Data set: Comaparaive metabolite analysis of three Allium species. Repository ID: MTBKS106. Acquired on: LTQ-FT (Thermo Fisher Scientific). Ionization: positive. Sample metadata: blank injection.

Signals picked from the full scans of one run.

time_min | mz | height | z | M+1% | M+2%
23.67 | 333.103 | 2.6e4 | - | - | -
23.67 | 470.356 | 2.3e4 | - | - | -
23.70 | 630.190 | 1.7e4 | - | - | -
23.70 | 610.261 | 1.5e4 | - | - | -
23.74 | 249.206 | 3.3e4 | - | - | -
23.76 | 406.923 | 1.7e4 | - | - | -
23.76 | 215.848 | 1.3e4 | - | - | -
23.83 | 379.038 | 5.3e4 | - | - | -
23.83 | 538.155 | 1.2e4 | - | - | -
23.83 | 554.184 | 1.1e4 | - | - | -
23.83 | 386.009 | 1.0e4 | - | - | -
23.86 | 810.948 | 1.7e4 | - | - | -
23.86 | 559.253 | 1.4e4 | - | - | -
23.88 | 359.749 | 1.9e4 | - | - | -
23.88 | 208.082 | 1.7e4 | - | - | -
23.88 | 568.191 | 1.5e4 | - | - | -
23.88 | 294.264 | 1.4e4 | - | - | -
23.88 | 384.019 | 1.2e4 | - | - | -
23.91 | 223.015 | 2.4e4 | - | - | -
23.91 | 427.047 | 1.3e4 | - | - | -
23.95 | 269.811 | 1.7e4 | - | - | -
23.95 | 1118.754 | 1.0e4 | - | - | -
23.98 | 376.045 | 1.3e4 | - | - | -
24.01 | 269.812 | 1.8e4 | - | - | -
24.01 | 242.074 | 1.4e4 | - | - | -
24.07 | 142.097 | 4.8e4 | - | - | -
24.07 | 382.029 | 1.5e4 | - | - | -
24.07 | 308.269 | 1.3e4 | - | - | -
24.10 | 540.611 | 2.3e4 | - | - | -
24.10 | 578.310 | 1.6e4 | - | - | -
24.10 | 380.023 | 1.1e4 | - | - | -
24.10 | 142.098 | 1.1e4 | - | - | -
24.12 | 387.014 | 3.2e4 | - | - | -
24.12 | 432.020 | 3.2e4 | - | - | -
24.18 | 429.038 | 1.4e4 | - | - | -
24.21 | 1146.750 | 1.6e4 | - | - | -
24.24 | 376.032 | 1.6e4 | - | - | -
24.24 | 182.985 | 1.5e4 | - | - | -
24.24 | 481.156 | 1.3e4 | - | - | -
24.30 | 249.206 | 2.7e4 | - | - | -
